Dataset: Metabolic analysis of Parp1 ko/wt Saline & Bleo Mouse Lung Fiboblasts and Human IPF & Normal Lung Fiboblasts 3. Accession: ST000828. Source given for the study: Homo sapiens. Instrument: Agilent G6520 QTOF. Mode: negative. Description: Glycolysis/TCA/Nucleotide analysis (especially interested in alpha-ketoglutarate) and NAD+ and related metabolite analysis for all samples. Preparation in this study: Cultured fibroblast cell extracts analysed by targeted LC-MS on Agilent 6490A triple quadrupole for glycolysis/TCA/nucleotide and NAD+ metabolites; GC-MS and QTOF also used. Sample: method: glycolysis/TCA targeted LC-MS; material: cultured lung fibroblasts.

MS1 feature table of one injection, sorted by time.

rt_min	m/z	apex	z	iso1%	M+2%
6.09	166.074	8.6e2	-	-	-
6.09	347.006	7.8e2	-	-	-
6.09	482.289	5.8e2	-	-	-
6.12	172.957	1.7e3	-	-	-
6.12	277.023	1.1e3	-	-	-
6.12	994.022	6.6e2	-	-	-
6.12	367.108	5.9e2	-	-	-
6.14	329.153	7.3e2	-	-	-
6.14	248.040	7.2e2	-	-	-
6.14	388.815	6.0e2	-	-	-
6.16	208.074	1.1e3	-	-	-
6.16	340.992	6.0e2	-	-	-
6.16	271.084	6.0e2	-	-	-
6.17	309.169	8.2e2	-	-	-
6.17	222.028	7.8e2	-	-	-
6.17	317.116	7.7e2	-	-	-
6.17	249.974	5.8e2	-	-	-
6.19	116.971	1.3e3	-	-	-
6.19	208.070	1.2e3	-	-	-
6.19	298.999	8.2e2	-	-	-
6.19	142.021	6.1e2	-	-	-
6.19	887.563	5.9e2	-	-	-
6.19	156.991	5.8e2	-	-	-
6.21	240.083	1.0e3	-	-	-
6.21	698.620	9.8e2	1	40	-
6.21	262.054	8.6e2	-	-	-
6.21	174.991	8.5e2	-	-	-
6.21	223.021	7.6e2	-	-	-
6.21	284.186	5.9e2	-	-	-
6.22	377.085	1.4e3	-	-	-
6.22	282.250	7.2e2	-	-	-
6.22	238.005	6.6e2	-	-	-
6.22	242.217	6.5e2	-	-	-
6.22	305.249	5.8e2	-	-	-
6.24	279.224	1.2e3	-	-	-
6.24	149.047	9.4e2	-	-	-
6.24	218.027	7.1e2	-	-	-
6.24	311.165	6.5e2	-	-	-
6.24	994.032	6.0e2	-	-	-
6.26	684.600	1.1e3	1	43	-
6.26	181.061	8.1e2	-	-	-
6.26	213.184	7.8e2	-	-	-
6.26	747.513	7.0e2	-	-	-
6.27	128.034	1.7e3	-	-	-
6.27	345.134	7.2e2	-	-	-
6.27	265.008	6.8e2	-	-	-
6.29	235.178	8.8e2	-	-	-
6.29	243.072	8.6e2	-	-	-
6.31	183.003	9.1e2	-	-	-
6.31	351.219	8.2e2	-	-	-
6.31	339.028	6.3e2	-	-	-
6.31	968.998	6.0e2	-	-	-
6.32	134.894	1.3e3	-	-	-
6.32	225.076	6.0e2	-	-	-
6.34	263.052	1.0e3	-	-	-
6.34	242.173	8.3e2	-	-	-
6.34	185.028	7.8e2	-	-	-
6.36	176.987	1.1e3	-	-	-
6.36	305.242	6.4e2	-	-	-
6.37	317.117	1.2e3	-	-	-
6.37	366.004	7.1e2	-	-	-
6.39	138.019	1.1e3	-	-	-
6.39	171.101	7.4e2	-	-	-
6.41	994.029	6.5e2	-	-	-
6.41	168.059	5.8e2	-	-	-
6.42	421.174	9.3e2	-	-	-
6.42	294.176	8.4e2	-	-	-
6.42	253.134	8.3e2	-	-	-
6.42	271.227	7.7e2	-	-	-
6.42	828.985	6.8e2	-	-	-
6.44	274.054	8.6e2	-	-	-
6.46	248.043	8.7e2	-	-	-
6.46	246.073	8.3e2	-	-	-
6.46	166.075	7.1e2	-	-	-
6.46	225.081	6.2e2	-	-	-
6.47	121.034	1.2e3	-	-	-
6.49	796.020	9.1e2	-	-	-
6.49	294.173	6.7e2	-	-	-
6.51	149.043	9.6e2	-	-	-
6.51	92.928	9.4e2	-	-	-
6.51	351.221	8.0e2	-	-	-
6.52	176.044	1.5e3	-	-	-
6.52	243.075	9.8e2	-	-	-
6.52	113.020	8.2e2	-	-	-
6.52	242.214	7.8e2	-	-	-
6.52	757.976	7.0e2	-	-	-
6.52	305.247	6.9e2	-	-	-
6.54	387.016	7.1e2	-	-	-
6.54	181.003	7.0e2	-	-	-
6.54	766.535	6.6e2	-	-	-
6.54	379.090	6.2e2	-	-	-
6.56	208.071	1.1e3	-	-	-
6.56	213.964	1.0e3	-	-	-
6.59	116.971	1.6e3	-	-	-
6.59	222.031	8.9e2	-	-	-
6.61	121.030	1.2e3	-	-	-
6.61	1008.000	1.1e3	1	38	-
6.61	305.020	9.8e2	-	-	-
6.61	347.009	8.1e2	-	-	-
6.61	282.248	7.1e2	-	-	-
6.61	1006.980	6.4e2	-	-	-
6.62	603.958	8.8e2	-	-	-
6.62	357.930	8.7e2	-	-	-
6.62	345.132	8.0e2	-	-	-
6.62	150.932	6.5e2	-	-	-
6.62	304.235	6.3e2	-	-	-
6.66	897.013	8.4e2	-	-	-
6.66	262.057	7.6e2	-	-	-
6.66	246.072	6.5e2	-	-	-
6.69	176.987	9.9e2	-	-	-
6.69	299.003	8.7e2	-	-	-
6.69	180.054	7.2e2	-	-	-
6.71	780.030	9.7e2	-	-	-
6.71	151.047	8.0e2	-	-	-
6.71	1034.991	6.2e2	-	-	-
6.72	152.933	8.9e2	-	-	-
6.72	293.076	8.3e2	-	-	-
6.74	298.999	8.6e2	-	-	-
6.76	248.041	1.2e3	-	-	-
6.76	181.004	7.0e2	-	-	-
6.76	347.012	6.6e2	-	-	-
6.77	129.091	1.1e3	-	-	-
6.77	150.935	7.5e2	-	-	-
6.77	221.079	6.3e2	-	-	-
6.79	242.171	8.6e2	-	-	-
6.81	345.140	9.4e2	-	-	-
6.81	94.924	6.4e2	-	-	-
6.82	682.587	8.8e2	1	57	-
6.82	253.131	8.4e2	-	-	-
6.84	199.171	9.1e2	-	-	-
6.86	113.022	7.5e2	-	-	-
6.86	593.975	7.3e2	-	-	-
6.87	241.218	1.4e3	-	-	-
6.87	884.004	7.4e2	-	-	-
6.89	183.006	8.1e2	-	-	-
6.89	377.086	7.6e2	-	-	-
6.91	223.020	8.6e2	-	-	-
6.91	828.988	6.9e2	-	-	-
6.91	366.005	6.8e2	-	-	-
6.91	150.040	6.5e2	-	-	-
6.92	149.046	9.1e2	-	-	-
6.92	171.099	8.3e2	-	-	-
6.92	187.099	5.8e2	-	-	-
6.94	305.022	8.7e2	-	-	-
6.94	177.039	6.6e2	-	-	-
6.96	279.233	8.2e2	-	-	-
6.97	757.979	6.7e2	-	-	-
6.97	345.006	6.0e2	-	-	-
6.99	227.201	1.6e3	-	-	-
6.99	152.931	6.0e2	-	-	-
7.01	289.100	1.0e3	-	-	-
7.01	118.969	7.1e2	-	-	-
7.04	176.988	1.1e3	-	-	-
7.04	347.007	7.9e2	-	-	-
7.04	269.243	7.4e2	-	-	-
7.06	235.179	8.3e2	-	-	-
7.07	199.006	1.0e3	-	-	-
7.07	113.023	8.5e2	-	-	-
7.07	150.933	7.3e2	-	-	-
7.11	303.231	1.1e3	-	-	-
7.11	999.016	8.5e2	-	-	-
7.11	271.085	7.6e2	-	-	-
7.11	227.995	6.4e2	-	-	-
7.11	156.991	6.4e2	-	-	-
7.12	274.051	7.6e2	-	-	-
7.14	286.100	6.4e2	-	-	-
7.16	293.176	9.1e2	-	-	-
7.17	235.177	9.9e2	-	-	-
7.17	339.027	6.4e2	-	-	-
7.17	469.941	5.9e2	-	-	-
7.19	128.034	1.6e3	-	-	-
7.19	151.042	7.0e2	-	-	-
7.22	351.218	1.0e3	-	-	-
7.22	176.990	9.3e2	-	-	-
7.22	113.019	7.6e2	-	-	-
7.24	248.042	9.3e2	-	-	-
7.24	243.077	8.2e2	-	-	-
7.26	208.072	1.3e3	-	-	-
7.26	345.139	9.3e2	-	-	-
7.26	263.049	8.6e2	-	-	-
7.26	151.045	8.2e2	-	-	-
7.26	92.927	8.0e2	-	-	-
7.26	347.008	6.1e2	-	-	-
7.27	171.101	7.1e2	-	-	-
7.27	469.947	6.6e2	-	-	-
7.29	170.044	7.1e2	-	-	-
7.29	152.933	6.4e2	-	-	-
7.31	158.126	1.3e3	-	-	-
7.31	185.154	6.3e2	-	-	-
7.32	263.055	8.4e2	-	-	-
7.32	298.998	7.3e2	-	-	-
7.32	423.089	5.8e2	-	-	-
7.36	183.006	9.0e2	-	-	-
7.36	969.000	6.3e2	-	-	-
7.37	174.990	7.3e2	-	-	-
7.37	138.019	6.5e2	-	-	-
7.37	709.950	6.0e2	-	-	-
7.39	136.033	1.5e3	-	-	-
7.39	176.988	1.2e3	-	-	-
7.39	994.017	6.4e2	-	-	-
